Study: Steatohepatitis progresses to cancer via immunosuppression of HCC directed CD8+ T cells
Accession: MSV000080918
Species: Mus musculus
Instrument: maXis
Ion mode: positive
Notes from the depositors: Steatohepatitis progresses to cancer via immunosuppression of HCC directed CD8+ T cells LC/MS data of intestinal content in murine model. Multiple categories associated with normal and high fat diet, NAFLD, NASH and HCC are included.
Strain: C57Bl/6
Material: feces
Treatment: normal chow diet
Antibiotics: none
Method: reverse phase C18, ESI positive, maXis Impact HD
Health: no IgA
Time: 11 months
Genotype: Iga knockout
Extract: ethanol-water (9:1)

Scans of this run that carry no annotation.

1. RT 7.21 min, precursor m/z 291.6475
104.1039	26
112.9885	20
124.9966	19
131.0005	23
162.9465	18
180.9550	23
181.0265	18
184.0737	100
216.9765	14
240.0984	59

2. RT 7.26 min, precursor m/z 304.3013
91.0522	13
104.1044	3
212.1847	1
212.2379	20
213.2401	4
240.1007	2
284.2963	2
295.1563	1
302.2997	1
304.3021	100

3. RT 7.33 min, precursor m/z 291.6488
91.0527	37
95.0842	31
104.1063	82
112.9912	44
124.9966	40
162.9474	35
180.9581	32
184.0742	100
198.9666	31
216.9807	36

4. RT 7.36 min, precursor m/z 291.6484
104.1045	55
112.9898	54
123.0245	23
138.9712	23
184.0733	100
226.0170	27
228.9790	25
253.1139	32
255.1339	38
257.1346	27

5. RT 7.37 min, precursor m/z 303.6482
91.0522	30
98.9847	25
136.9327	52
146.1347	26
180.9581	32
184.0755	100
240.1083	35
272.1318	32
273.0011	30
281.1870	25

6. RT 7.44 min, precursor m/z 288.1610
86.0951	19
136.9308	22
172.9554	21
181.0210	15
184.0749	46
240.0994	84
268.1464	27
272.0855	16
277.1539	100
286.1555	18

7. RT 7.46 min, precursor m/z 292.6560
86.0910	28
104.1082	28
124.9989	55
136.9293	28
167.0446	32
184.0722	100
225.0106	23
240.1001	89
275.2038	31
284.1270	45

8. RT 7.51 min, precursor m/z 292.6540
124.9948	30
180.9647	24
181.0238	28
184.0725	100
220.1420	33
240.0855	56
248.1558	33
273.0360	25
277.2073	29
283.1531	24

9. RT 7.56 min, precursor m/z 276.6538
86.0944	43
118.9190	46
136.9263	44
184.0744	68
192.9625	100
198.1509	47
205.9457	51
227.9888	59
267.8439	47
268.1564	51

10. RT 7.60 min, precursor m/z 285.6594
104.1055	29
112.9899	22
131.0048	27
184.0736	100
216.9789	27
240.0990	40
247.1117	23
258.0475	23
276.8501	30
277.1540	41

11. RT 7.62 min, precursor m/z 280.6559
83.0842	23
86.0971	21
118.9207	35
125.0002	31
136.9345	37
166.0604	30
181.0253	33
184.0753	100
240.0996	98
254.9953	23

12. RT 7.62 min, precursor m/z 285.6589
104.1071	100
124.9937	66
130.0272	46
135.9226	40
161.0223	52
163.0207	43
184.0797	71
228.9815	89
240.1030	71
272.0784	57

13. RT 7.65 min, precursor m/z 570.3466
104.1052	20
122.0593	32
158.0807	29
176.0918	21
184.0735	61
509.2656	40
516.3091	66
517.3124	20
568.3381	65
570.3448	100

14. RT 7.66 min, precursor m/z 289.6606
86.0952	22
104.1053	22
124.9995	23
184.0722	28
240.0990	100
244.0287	17
252.0892	16
252.9372	16
256.0039	42
277.1585	23

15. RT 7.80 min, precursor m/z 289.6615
95.0831	30
184.0751	44
214.9410	30
240.1014	100
256.0052	74
258.0100	30
270.9717	36
274.0176	32
281.1530	36
288.1436	34

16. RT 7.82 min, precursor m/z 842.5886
104.1060	8
146.9822	3
339.2898	3
485.2654	28
486.2678	8
544.3380	100
545.3410	28
546.3453	6

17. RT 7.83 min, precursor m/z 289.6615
81.0688	19
104.1055	55
204.1807	21
214.9576	20
228.9781	33
240.1008	100
256.0033	71
268.1582	22
274.0135	35
281.1593	19

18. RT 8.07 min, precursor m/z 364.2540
98.1036	22
126.0210	100
306.9041	24
307.1639	26
307.9684	23
341.6675	50
348.3141	25
362.2547	26
362.3141	29
364.2560	73

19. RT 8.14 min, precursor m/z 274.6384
136.9312	83
152.0082	34
154.9425	53
172.9478	34
228.9780	59
246.9927	71
254.1256	100
263.1279	88
272.1289	43
273.0000	29

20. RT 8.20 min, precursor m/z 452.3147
142.0288	3
155.0096	2
280.3017	63
281.3054	12
298.3137	12
299.3104	3
378.2790	4
409.2721	3
434.3048	9
452.3162	100

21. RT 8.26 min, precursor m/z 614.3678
122.0576	12
140.0677	22
158.0828	26
176.0900	32
294.0770	11
341.3069	100
342.3089	19
542.3264	17
560.3331	38
614.3679	98

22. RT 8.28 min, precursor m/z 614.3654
140.0690	17
158.0804	46
176.0922	23
341.3070	63
342.3156	19
542.3228	22
560.3356	29
561.3484	10
578.3475	12
614.3653	100

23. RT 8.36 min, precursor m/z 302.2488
79.0551	20
118.9189	23
136.9326	50
154.9427	100
172.9525	42
190.9613	42
210.9677	64
279.1540	28
285.2445	45
302.2506	43

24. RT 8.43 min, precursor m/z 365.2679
123.0478	3
247.1343	3
301.1736	2
305.1362	2
335.1884	4
345.2849	4
347.3125	2
363.2525	41
363.3648	3
365.2671	100

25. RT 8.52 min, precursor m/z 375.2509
79.0527	5
119.0836	5
131.0810	5
159.1297	6
196.1150	5
232.1393	6
356.2605	6
359.1972	6
373.2771	6
375.2533	100

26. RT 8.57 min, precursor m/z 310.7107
97.9907	9
121.1021	9
231.1595	28
240.1640	56
249.1700	20
292.2675	24
297.2078	10
299.2030	100
299.7050	44
308.2049	16

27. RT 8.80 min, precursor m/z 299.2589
95.0823	21
123.1178	16
135.1176	14
141.1274	22
169.1187	14
239.1582	22
248.1618	17
257.1582	13
281.2560	18
299.2607	100

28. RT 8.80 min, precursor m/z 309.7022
230.1565	33
239.1535	31
248.1620	27
249.1638	18
286.6829	16
295.6925	16
298.1945	100
298.6982	26
307.2025	20
307.7027	17

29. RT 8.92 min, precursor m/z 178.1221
91.0541	8
119.0477	22
120.0516	9
147.0885	4
178.1249	100

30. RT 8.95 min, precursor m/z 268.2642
86.9733	6
114.0878	7
130.9994	9
146.0679	5
156.1268	6
166.9840	5
198.1850	6
221.1208	44
223.1169	6
268.2663	100

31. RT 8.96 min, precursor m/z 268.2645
97.0904	9
125.0903	8
128.1045	8
142.1225	11
148.9621	8
175.1043	10
177.0063	8
221.1202	52
230.1252	14
268.2651	100

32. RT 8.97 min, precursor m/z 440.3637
127.0155	19
149.1318	20
155.0103	30
183.0433	75
201.0522	24
245.1881	18
313.2704	100
314.2794	40
421.2788	32
422.2822	14

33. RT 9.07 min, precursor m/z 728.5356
243.1442	6
337.2056	10
374.2592	54
374.7608	26
375.2625	7
377.2665	100
378.2702	17
551.3981	25
551.8988	19
552.3999	6

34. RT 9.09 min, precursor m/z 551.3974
149.0114	4
197.1192	10
206.1259	7
243.1424	11
319.1955	6
337.2030	10
374.2591	100
374.7615	38
375.2590	9
551.3950	5

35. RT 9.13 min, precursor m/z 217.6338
79.0524	9
81.0689	13
93.0683	14
95.0832	14
131.0008	56
149.0115	48
161.1358	9
167.0238	24
197.1195	100
206.1245	78

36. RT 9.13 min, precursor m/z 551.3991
197.1221	8
206.1288	9
243.1459	7
319.1940	7
337.2063	24
374.2595	100
374.7617	38
375.2638	12
375.7679	5
551.3951	6

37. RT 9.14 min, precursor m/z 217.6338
107.0834	7
125.0940	6
131.0027	44
149.0131	40
149.0632	6
167.0251	25
197.0864	8
197.1199	100
206.1261	95
207.1803	7

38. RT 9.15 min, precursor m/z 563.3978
209.1208	17
263.2331	9
337.2107	15
374.2615	23
383.2453	27
383.7409	13
386.2607	100
386.7597	46
387.2686	10
563.3993	22

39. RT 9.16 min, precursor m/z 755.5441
209.1209	4
377.2679	37
378.2709	9
386.2598	15
386.7619	9
398.2618	13
401.2671	100
402.2697	24
575.3964	7
575.9016	5

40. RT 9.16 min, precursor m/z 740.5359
209.1200	18
337.2066	20
374.2590	42
374.7624	23
383.2435	18
386.2589	100
386.7614	47
563.4014	56
563.9005	46
564.4009	14

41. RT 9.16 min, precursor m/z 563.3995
131.0001	13
209.1194	28
263.2395	22
374.2595	28
383.2422	15
384.2492	29
386.2608	100
386.7614	72
411.2081	18
563.4003	21

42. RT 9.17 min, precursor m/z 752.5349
377.2669	32
386.2610	17
386.7637	8
395.7433	7
398.2596	13
398.7613	8
401.2665	100
402.2722	21
575.3979	13
575.8986	9

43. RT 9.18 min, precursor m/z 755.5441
377.2682	39
378.2720	10
386.2607	13
398.2599	7
398.7585	4
401.2674	100
402.2708	36
403.2759	4
575.4000	5
575.8991	3

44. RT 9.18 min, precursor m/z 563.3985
149.0132	15
263.2390	20
337.2077	18
374.2642	24
383.2466	33
384.2455	19
386.2612	100
386.7621	34
411.2070	21
563.4008	16

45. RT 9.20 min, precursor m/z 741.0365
263.2378	39
374.2619	56
383.2460	70
386.2622	100
386.7582	48
560.3867	67
560.8819	28
561.3814	50
563.3994	73
563.9000	47

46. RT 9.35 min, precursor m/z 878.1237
145.0496	19
203.1798	9
217.1961	16
423.3635	41
424.3639	11
441.3718	50
442.3762	19
585.4158	100
585.9218	21
586.4169	39

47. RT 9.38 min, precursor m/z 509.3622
107.9557	18
109.0977	18
142.0244	34
149.1360	19
187.1468	23
365.3183	100
366.3154	32
369.3461	26
507.3849	17
509.3634	28

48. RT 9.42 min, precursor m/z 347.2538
85.0939	13
123.1192	8
149.0138	8
160.9056	7
223.0380	8
313.2778	18
315.9640	10
331.2194	14
345.2316	11
347.2573	100

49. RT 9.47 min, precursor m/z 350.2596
112.0272	42
131.0015	18
149.0123	15
223.0463	24
231.1466	29
313.2018	18
331.2144	28
332.2152	12
348.2620	24
350.2560	100

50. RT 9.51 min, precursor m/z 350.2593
85.0989	11
112.0256	18
131.0016	13
149.0093	10
223.0503	41
231.1469	31
232.1423	10
313.2733	24
331.2178	33
350.2607	100

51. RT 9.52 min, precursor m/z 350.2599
112.0263	24
136.0768	7
231.1529	10
239.2358	11
295.1983	13
313.2095	10
313.2740	9
331.2215	28
348.2552	10
350.2580	100

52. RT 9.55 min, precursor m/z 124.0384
78.0306	3
124.0377	100

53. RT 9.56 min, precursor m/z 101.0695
88.9990	12
97.0306	26
101.0695	100

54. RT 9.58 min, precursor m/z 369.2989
86.0940	41
107.0844	7
108.0902	7
132.1009	30
295.1934	12
331.2121	8
350.2560	33
350.7593	12
359.7712	12
369.2964	100

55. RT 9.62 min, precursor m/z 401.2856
90.0574	9
166.0874	17
245.1457	16
298.2584	44
299.2639	12
350.2622	10
350.7664	16
399.2155	24
399.3132	18
401.2845	100

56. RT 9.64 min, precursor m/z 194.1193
111.0516	6
119.0481	6
120.0782	14
131.0059	6
135.0417	14
142.9801	9
150.1033	7
169.9577	8
190.0958	11
194.1165	100

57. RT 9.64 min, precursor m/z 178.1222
91.0540	11
119.0483	42
123.0542	6
148.9380	6
178.1205	100

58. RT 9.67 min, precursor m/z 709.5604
349.2701	3
353.2675	100
354.2719	21
363.2697	4
376.2746	3
379.2820	78
380.2866	20
528.4064	3
528.9134	3
541.9169	3

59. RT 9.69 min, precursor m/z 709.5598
349.2710	7
350.2849	3
350.2957	3
353.2667	100
354.2693	16
355.2745	3
376.2795	4
379.2829	87
380.2849	20
381.2902	3

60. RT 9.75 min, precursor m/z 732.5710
244.1520	3
376.2756	15
376.7767	6
379.2826	100
380.2851	17
554.4219	8
554.9218	6
